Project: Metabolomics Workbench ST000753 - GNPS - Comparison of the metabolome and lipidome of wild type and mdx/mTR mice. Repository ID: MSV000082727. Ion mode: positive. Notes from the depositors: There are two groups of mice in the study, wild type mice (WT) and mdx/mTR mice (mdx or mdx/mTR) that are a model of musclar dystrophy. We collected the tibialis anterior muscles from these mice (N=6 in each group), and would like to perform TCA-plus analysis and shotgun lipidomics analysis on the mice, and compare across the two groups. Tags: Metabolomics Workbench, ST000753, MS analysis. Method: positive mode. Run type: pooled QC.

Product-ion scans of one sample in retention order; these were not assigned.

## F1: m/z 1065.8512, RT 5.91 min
minor, below 5% | 542.482,704.570
moderate, 5-25% | 184.073,666.487
major, above 25% of base peak | 703.571,725.557,1065.846

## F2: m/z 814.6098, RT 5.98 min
moderate, 5-25% | 184.073
major, above 25% of base peak | 756.554,814.601

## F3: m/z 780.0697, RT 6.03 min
minor, below 5% | 86.093,146.984,595.447,622.498,729.609,746.500,752.552,753.542,777.059
moderate, 5-25% | 464.244,574.493,596.454,719.472,720.511,721.498,745.507,751.565,751.597,752.570,752.599,753.581,754.552,755.533
major, above 25% of base peak | 184.073,596.482,720.461,778.524,780.070

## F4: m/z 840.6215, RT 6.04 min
moderate, 5-25% | 184.073
major, above 25% of base peak | 782.569,840.623

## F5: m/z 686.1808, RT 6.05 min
minor, below 5% | 341.020,447.097
moderate, 5-25% | 207.032,223.063,266.999,297.082,373.080,429.089,669.154
major, above 25% of base peak | 281.050,355.070,371.101,686.181

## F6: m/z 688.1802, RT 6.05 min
minor, below 5% | 207.032,209.029,224.064,225.062,266.997,267.994,298.082,299.082,341.021,343.015,374.076,375.076,429.095,430.083,671.156
moderate, 5-25% | 223.064,281.052,282.052,283.051,297.083,355.071,356.071,371.101,372.104,373.100,431.087
major, above 25% of base peak | 357.069,688.183

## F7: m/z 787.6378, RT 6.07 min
moderate, 5-25% | 184.072
major, above 25% of base peak | 729.590

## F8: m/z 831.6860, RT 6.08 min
minor, below 5% | 185.076,647.495
moderate, 5-25% | 648.494,744.551,771.482,773.571
major, above 25% of base peak | 184.074,772.489,831.692

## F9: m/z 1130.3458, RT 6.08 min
minor, below 5% | 666.469,668.508,725.531,725.567,726.539,726.561,728.566,729.590,729.621,739.573,745.467,752.570,752.600,753.568,778.531,780.549,780.587,789.546,805.543,1113.528,1121.693
moderate, 5-25% | 692.494,727.564,751.566,751.604,804.559,828.559
major, above 25% of base peak | 1130.340

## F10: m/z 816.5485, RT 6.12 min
minor, below 5% | 621.490,645.484,769.474,783.573
moderate, 5-25% | 185.075,355.068,356.072,633.481,757.481
major, above 25% of base peak | 184.073,758.569,804.548,806.570,807.570,808.575,809.584

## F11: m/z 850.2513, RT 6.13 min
minor, below 5% | 221.084,389.111,415.036,463.129,593.157
moderate, 5-25% | 223.063,266.998,281.051,297.082,341.018,503.106,519.137,577.125
major, above 25% of base peak | 355.070,371.101,429.088,445.120,815.214,850.250

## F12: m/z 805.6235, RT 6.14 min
minor, below 5% | 621.497,803.988
moderate, 5-25% | 745.474,769.475,782.564,787.614
major, above 25% of base peak | 184.072,622.487,746.481

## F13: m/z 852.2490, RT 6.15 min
minor, below 5% | 223.062,266.999,281.052,282.053,283.048,297.081,341.017,342.018,343.016,430.090,446.120,503.109,504.105,505.103,521.136,579.124
moderate, 5-25% | 355.070,356.069,357.068,371.101,372.102,373.099,429.087,431.087,445.120,447.118,817.212
major, above 25% of base peak | 852.250

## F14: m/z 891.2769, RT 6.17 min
minor, below 5% | 59.063,86.098,806.535,807.560,807.584,808.604,820.579,833.558
moderate, 5-25% | 184.075,806.560,806.596,808.566,831.550,832.584,833.591
major, above 25% of base peak | 891.275

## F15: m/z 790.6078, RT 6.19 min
moderate, 5-25% | 649.522
major, above 25% of base peak | 184.073,732.553

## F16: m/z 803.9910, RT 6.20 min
minor, below 5% | 758.544
moderate, 5-25% | 185.077,621.498,745.486,784.579
major, above 25% of base peak | 184.072,782.568,783.573

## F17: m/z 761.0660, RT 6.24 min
minor, below 5% | 125.001
moderate, 5-25% | 186.078
major, above 25% of base peak | 184.074,185.077

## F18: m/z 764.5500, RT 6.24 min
moderate, 5-25% | 579.535
major, above 25% of base peak | 623.504

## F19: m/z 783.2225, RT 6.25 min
minor, below 5% | 125.000
moderate, 5-25% | 185.077
major, above 25% of base peak | 184.074

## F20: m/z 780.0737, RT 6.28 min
minor, below 5% | 185.075,575.508
moderate, 5-25% | 597.485,721.474
major, above 25% of base peak | 184.072,758.567,759.573,760.578

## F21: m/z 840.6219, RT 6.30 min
minor, below 5% | 699.532
moderate, 5-25% | 184.073
major, above 25% of base peak | 782.569

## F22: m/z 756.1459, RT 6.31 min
minor, below 5% | 124.999
major, above 25% of base peak | 184.071

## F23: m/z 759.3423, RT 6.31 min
minor, below 5% | 86.098
moderate, 5-25% | 125.000,757.149
major, above 25% of base peak | 184.073,185.076

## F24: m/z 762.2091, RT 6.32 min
minor, below 5% | 125.000,758.566
moderate, 5-25% | 187.082,759.572
major, above 25% of base peak | 184.073,185.077,186.077

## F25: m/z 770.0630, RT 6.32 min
minor, below 5% | 581.545,598.486
moderate, 5-25% | 184.073,579.532,597.483,721.473,722.474,752.552,770.062
major, above 25% of base peak | 580.535,758.567,759.568

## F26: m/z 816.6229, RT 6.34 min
moderate, 5-25% | 184.073,816.617
major, above 25% of base peak | 758.568

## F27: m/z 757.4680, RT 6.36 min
moderate, 5-25% | 185.076
major, above 25% of base peak | 184.073

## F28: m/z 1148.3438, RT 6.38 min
minor, below 5% | 597.489,721.474,808.595
moderate, 5-25% | 184.071,759.574
major, above 25% of base peak | 758.567,780.548,1148.334

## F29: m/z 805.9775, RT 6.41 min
minor, below 5% | 146.982,621.497,745.465,746.475,786.653
moderate, 5-25% | 185.079,622.487,623.505,747.484,747.556,747.586,759.558,771.466,780.538,781.548,786.570,786.601
major, above 25% of base peak | 184.073,784.580,785.583

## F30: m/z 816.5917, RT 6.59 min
moderate, 5-25% | 184.073
major, above 25% of base peak | 758.568,816.591
